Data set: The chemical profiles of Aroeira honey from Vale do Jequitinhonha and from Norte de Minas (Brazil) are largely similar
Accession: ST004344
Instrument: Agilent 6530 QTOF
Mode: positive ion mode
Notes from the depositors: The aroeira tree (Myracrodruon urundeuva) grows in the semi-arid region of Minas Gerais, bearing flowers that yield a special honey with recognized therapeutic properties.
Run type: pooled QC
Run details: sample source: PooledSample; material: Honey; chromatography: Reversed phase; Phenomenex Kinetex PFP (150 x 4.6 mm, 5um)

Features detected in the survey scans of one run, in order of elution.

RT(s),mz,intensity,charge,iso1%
556,167.108,2.1e3,-,-
556,362.196,1.8e3,-,-
556,259.117,1.6e3,-,-
556,140.957,1.2e3,-,-
556,264.123,1.4e3,-,-
556,276.158,1.2e3,-,-
556,413.136,1.1e3,-,-
557,287.103,4.9e3,-,-
557,267.114,1.6e3,-,-
557,158.097,1.1e3,-,-
557,144.066,4.8e3,-,-
557,411.162,3.4e3,1,23
557,228.103,1.4e3,-,-
557,216.123,1.0e3,-,-
558,289.163,3.5e3,-,-
558,271.086,3.3e3,-,-
558,336.106,1.4e3,-,-
558,323.110,1.4e3,-,-
558,289.124,1.3e3,-,-
558,134.893,1.2e3,-,-
558,215.082,4.3e3,1,20
558,169.076,2.3e3,-,-
558,139.075,1.9e3,-,-
558,336.110,1.5e3,-,-
558,265.024,1.3e3,-,-
558,469.135,1.3e3,-,-
559,513.160,1.5e3,-,-
559,216.979,1.4e3,-,-
559,193.141,1.2e3,-,-
559,257.097,1.4e3,-,-
559,309.123,1.1e3,-,-
559,178.087,1.1e3,-,-
560,188.071,2.7e3,-,-
560,337.091,2.3e3,-,-
560,216.128,1.4e3,-,-
560,365.110,1.3e3,-,-
561,217.100,2.5e3,-,-
561,441.801,1.7e3,-,-
561,399.127,1.6e3,-,-
561,381.117,3.8e3,-,-
561,307.178,2.7e3,-,-
561,345.149,1.5e3,-,-
561,111.089,1.3e3,-,-
561,316.974,1.3e3,-,-
561,383.062,1.3e3,-,-
562,191.002,4.4e3,-,-
562,204.011,2.1e3,-,-
562,365.107,1.5e3,-,-
562,399.041,4.7e3,-,-
562,107.050,4.7e3,-,-
562,286.202,3.2e3,-,-
562,251.015,2.6e3,-,-
562,153.028,2.6e3,-,-
562,421.022,2.4e3,-,-
562,147.983,1.9e3,-,-
562,123.045,1.7e3,-,-
562,547.201,1.7e3,1,36
562,483.146,1.6e3,-,-
562,172.064,1.6e3,-,-
562,439.156,1.4e3,-,-
562,395.073,1.3e3,-,-
562,427.039,1.3e3,-,-
562,140.958,1.2e3,-,-
562,257.134,1.1e3,-,-
563,249.024,3.5e3,1,29
563,351.133,2.9e3,-,-
563,163.979,1.7e3,-,-
563,111.045,1.7e3,-,-
563,385.052,1.7e3,-,-
563,275.994,1.6e3,-,-
563,175.008,1.5e3,-,-
563,105.044,1.4e3,-,-
563,108.056,1.3e3,-,-
563,172.061,1.1e3,-,-
563,359.133,4.4e3,-,-
563,379.101,2.5e3,-,-
563,244.045,1.9e3,-,-
563,137.058,1.9e3,-,-
563,403.157,1.5e3,-,-
563,286.986,1.3e3,-,-
563,156.082,1.3e3,-,-
563,305.153,1.2e3,-,-
564,207.138,4.4e3,-,-
564,418.245,3.0e3,-,-
564,123.081,2.4e3,-,-
564,360.137,2.0e3,-,-
564,149.096,1.9e3,-,-
564,450.234,1.2e3,-,-
564,189.126,1.2e3,-,-
564,151.076,1.2e3,-,-
564,463.172,1.9e3,-,-
564,109.067,1.8e3,-,-
564,128.069,1.2e3,-,-
564,467.140,1.1e3,-,-
565,381.142,2.6e3,-,-
565,229.099,1.7e3,-,-
565,121.097,1.1e3,-,-
565,373.184,5.0e3,1,20
565,121.029,2.9e3,-,-
565,216.127,1.1e3,-,-
567,343.132,1.6e3,-,-
567,273.182,1.3e3,-,-
567,174.054,1.3e3,-,-
567,126.968,1.3e3,-,-
567,329.116,1.2e3,-,-
568,113.964,2.3e3,-,-
568,122.067,1.6e3,-,-
568,367.128,1.2e3,-,-
568,335.103,1.2e3,-,-
568,290.104,1.9e3,-,-
568,242.117,1.6e3,-,-
568,161.058,1.2e3,-,-
568,339.086,1.2e3,-,-
569,176.071,2.6e3,-,-
569,347.084,1.9e3,-,-
569,137.062,1.4e3,-,-
569,197.012,1.3e3,-,-
569,232.133,3.1e3,-,-
569,315.153,1.9e3,-,-
569,149.060,1.6e3,-,-
569,267.060,1.5e3,-,-
569,127.039,1.2e3,-,-
570,185.108,3.5e3,-,-
570,209.116,2.1e3,-,-
570,166.087,1.6e3,-,-
570,425.167,1.5e3,-,-
570,109.071,1.1e3,-,-
570,485.164,1.1e3,-,-
570,148.039,1.4e3,-,-
570,345.151,1.3e3,-,-
570,186.150,1.1e3,-,-
571,407.190,2.5e3,-,-
571,207.139,2.0e3,-,-
571,158.060,1.8e3,-,-
571,267.121,1.8e3,-,-
571,279.159,1.7e3,-,-
571,321.096,1.5e3,-,-
571,329.113,1.1e3,-,-
571,411.157,2.6e3,1,27
572,188.070,2.6e3,1,21
572,311.111,1.8e3,-,-
572,315.155,1.8e3,-,-
572,245.131,1.2e3,-,-
572,100.957,2.2e3,-,-
572,297.241,2.1e3,-,-
572,373.153,1.7e3,-,-
572,273.186,1.2e3,-,-
573,347.124,2.5e3,-,-
573,105.035,1.5e3,-,-
573,265.024,1.5e3,-,-
573,367.075,1.2e3,-,-
573,274.119,3.9e3,-,-
573,242.152,1.4e3,-,-
573,127.074,1.3e3,-,-
573,307.077,1.3e3,-,-
573,201.122,1.2e3,-,-
573,476.182,1.0e3,-,-
574,337.090,3.0e3,-,-
574,325.271,1.2e3,-,-
574,217.105,1.1e3,-,-
574,473.192,4.4e3,1,28
574,200.164,1.2e3,-,-
574,120.954,1.1e3,-,-
575,152.071,4.9e3,-,-
575,128.071,2.8e3,-,-
575,172.039,2.7e3,1,18
575,243.115,1.3e3,-,-
575,121.098,1.2e3,-,-
575,239.086,1.1e3,-,-
575,109.066,4.5e3,-,-
575,162.056,1.8e3,-,-
575,234.149,1.5e3,-,-
576,120.045,4.0e3,-,-
576,116.049,3.6e3,-,-
576,240.138,1.4e3,-,-
576,292.157,1.2e3,-,-
576,399.128,1.2e3,-,-
576,136.074,1.1e3,-,-
576,118.918,2.8e3,-,-
576,195.088,2.3e3,-,-
576,265.135,1.7e3,-,-
576,132.081,1.1e3,-,-
576,348.133,1.1e3,-,-
577,353.303,1.1e3,-,-
577,289.129,1.1e3,-,-
577,313.116,2.1e3,-,-
577,159.091,1.8e3,-,-
577,394.140,1.8e3,-,-
577,244.944,1.5e3,-,-
577,116.931,1.4e3,-,-
577,124.038,1.1e3,-,-
578,360.134,2.4e3,-,-
578,389.177,1.4e3,-,-
578,118.065,1.2e3,-,-
578,260.092,4.6e3,-,-
578,173.107,2.8e3,-,-
578,427.188,2.1e3,-,-
578,230.013,1.4e3,-,-
578,249.110,1.2e3,-,-
579,319.175,2.9e3,-,-
579,128.050,1.8e3,-,-
579,361.126,1.5e3,-,-
579,289.162,4.7e3,1,16
579,214.183,1.4e3,-,-
579,215.082,1.2e3,-,-
580,307.115,1.8e3,-,-
580,189.129,1.4e3,-,-
580,463.168,1.3e3,-,-
580,114.091,1.2e3,-,-
580,188.071,1.9e3,-,-
580,259.114,1.1e3,-,-
581,166.088,2.2e3,-,-
581,158.097,1.8e3,-,-
581,293.101,1.6e3,-,-
581,265.025,1.5e3,-,-
581,349.126,3.9e3,-,-
581,120.081,2.8e3,-,-
581,232.132,1.9e3,-,-
581,353.115,1.2e3,-,-
581,111.090,1.1e3,-,-
581,105.032,1.1e3,-,-
582,334.223,3.9e3,1,21
582,195.065,3.4e3,-,-
582,137.097,1.5e3,-,-
582,402.144,1.3e3,-,-
582,261.124,1.2e3,-,-
582,126.969,1.1e3,-,-
582,284.111,3.2e3,-,-
582,367.130,2.1e3,-,-
582,245.129,1.6e3,-,-
582,186.149,1.5e3,-,-
582,161.063,1.5e3,-,-
582,126.092,1.2e3,-,-
583,315.145,2.2e3,-,-
583,115.054,1.3e3,-,-
583,273.093,1.1e3,-,-
583,349.180,1.1e3,-,-
584,109.071,1.7e3,-,-
584,285.121,1.5e3,-,-
584,289.126,1.1e3,-,-
584,367.072,1.9e3,-,-
584,123.044,1.8e3,-,-
584,279.159,1.4e3,-,-
584,350.254,1.1e3,-,-
584,315.105,1.1e3,-,-
585,335.103,1.3e3,-,-
585,284.112,3.2e3,-,-
585,345.153,2.3e3,-,-
585,149.057,2.1e3,-,-
585,271.088,2.0e3,-,-
585,211.133,1.6e3,-,-
586,170.995,1.5e3,-,-
586,365.112,1.2e3,-,-
586,162.113,1.2e3,-,-
586,201.122,1.1e3,-,-
586,353.156,2.9e3,-,-
586,261.131,1.8e3,-,-
586,108.080,1.8e3,-,-
586,109.065,1.8e3,-,-
586,167.068,1.3e3,-,-
587,513.158,4.9e3,1,31
587,381.145,2.4e3,-,-
587,391.283,1.7e3,1,40
587,371.124,1.2e3,-,-
587,253.105,3.4e3,-,-
587,533.220,1.4e3,-,-
587,126.968,1.3e3,-,-
588,409.184,2.2e3,-,-
588,171.055,1.7e3,-,-
588,167.071,1.2e3,-,-
589,289.160,2.0e3,-,-
589,149.095,1.3e3,-,-
589,329.173,1.2e3,-,-
589,387.140,1.1e3,-,-
589,382.141,1.1e3,-,-
589,311.113,4.0e3,-,-
589,331.129,3.7e3,-,-
589,367.077,3.2e3,-,-
589,432.280,2.7e3,-,-
589,160.076,2.3e3,-,-
589,293.102,2.2e3,-,-
589,122.069,1.6e3,-,-
590,195.092,4.7e3,-,-
590,415.255,2.2e3,-,-
590,225.106,2.0e3,-,-
590,141.959,1.6e3,-,-
590,196.094,1.4e3,-,-
590,305.155,1.1e3,-,-
590,123.115,1.2e3,-,-
590,136.112,1.1e3,-,-
591,324.133,4.0e3,1,27
591,309.160,1.9e3,-,-
591,213.102,1.4e3,-,-
591,149.061,1.4e3,-,-
591,297.096,1.2e3,-,-
591,128.106,1.1e3,-,-
591,229.098,3.1e3,-,-
591,153.091,1.2e3,-,-
591,128.142,1.1e3,-,-
592,349.101,1.8e3,-,-
592,109.027,1.2e3,-,-
592,215.128,1.1e3,-,-
592,237.106,1.1e3,-,-
592,120.083,1.8e3,-,-
592,161.069,1.8e3,-,-
592,357.151,1.5e3,-,-
592,391.288,1.4e3,-,-
592,273.183,1.2e3,-,-
593,128.071,2.5e3,-,-
593,353.111,1.2e3,-,-
593,336.109,1.1e3,-,-
594,451.214,2.1e3,-,-
594,323.108,1.0e3,-,-
594,361.116,3.0e3,-,-
594,111.044,1.6e3,-,-
595,513.159,3.2e3,-,-
595,347.120,2.0e3,-,-
595,204.137,1.7e3,-,-
595,105.035,1.2e3,-,-
595,152.902,1.2e3,-,-
595,162.112,1.2e3,-,-
595,158.154,1.5e3,-,-
595,372.220,1.4e3,-,-
595,153.055,1.3e3,-,-
596,307.115,4.1e3,-,-
596,121.100,1.9e3,-,-
596,149.059,1.9e3,-,-
596,355.194,1.4e3,-,-
596,149.096,4.9e3,-,-
596,308.114,2.0e3,-,-
596,145.102,1.8e3,-,-
596,172.039,1.8e3,-,-
596,163.114,1.5e3,-,-
596,215.126,1.4e3,-,-
596,125.097,1.4e3,-,-
597,131.085,4.6e3,-,-
597,163.112,2.5e3,-,-
597,167.107,2.2e3,-,-
597,309.094,2.1e3,-,-
597,111.085,1.4e3,-,-
597,441.801,1.3e3,-,-
597,216.124,1.2e3,-,-
597,135.081,1.1e3,-,-
597,251.088,1.1e3,-,-
597,191.107,4.1e3,-,-
597,142.122,2.3e3,-,-
597,265.021,1.7e3,-,-
597,183.103,1.2e3,-,-
598,352.211,2.1e3,-,-
598,547.200,2.0e3,1,26
598,297.097,1.5e3,-,-
598,119.086,1.2e3,-,-
598,465.190,1.1e3,-,-
598,304.118,1.1e3,-,-
598,304.176,3.2e3,-,-
598,128.069,1.3e3,-,-
598,265.098,1.1e3,-,-
599,349.124,4.9e3,1,31
599,360.106,3.6e3,-,-
599,267.114,3.5e3,1,17
599,315.139,3.0e3,1,26
599,367.072,1.3e3,-,-
599,253.103,1.1e3,-,-
599,267.112,3.4e3,1,17
599,165.055,1.7e3,-,-
599,109.069,1.3e3,-,-
599,170.118,1.2e3,-,-
599,104.107,1.1e3,-,-
599,409.181,1.1e3,-,-
599,518.165,1.1e3,-,-
599,261.122,1.1e3,-,-
600,335.104,1.9e3,-,-
600,136.076,1.2e3,-,-
600,162.113,1.2e3,-,-
600,147.078,1.1e3,-,-
601,159.067,4.3e3,-,-
601,330.134,2.1e3,-,-
601,194.116,1.8e3,-,-
601,226.142,1.8e3,-,-
601,259.152,1.2e3,-,-
601,449.790,1.2e3,-,-
601,221.117,1.1e3,-,-
601,309.124,3.4e3,1,33
601,384.156,2.6e3,-,-
601,186.150,1.6e3,-,-
601,353.157,1.4e3,-,-
601,230.079,1.2e3,-,-
602,399.153,1.7e3,-,-
602,238.108,1.4e3,-,-
602,158.094,1.2e3,-,-
602,303.146,1.2e3,-,-
602,124.039,1.1e3,-,-
603,137.963,1.5e3,-,-
603,365.112,1.2e3,-,-
603,353.303,1.2e3,-,-
603,549.213,1.1e3,-,-
603,315.155,2.0e3,-,-
603,105.033,1.1e3,-,-
604,393.105,1.6e3,-,-
604,318.125,1.5e3,-,-
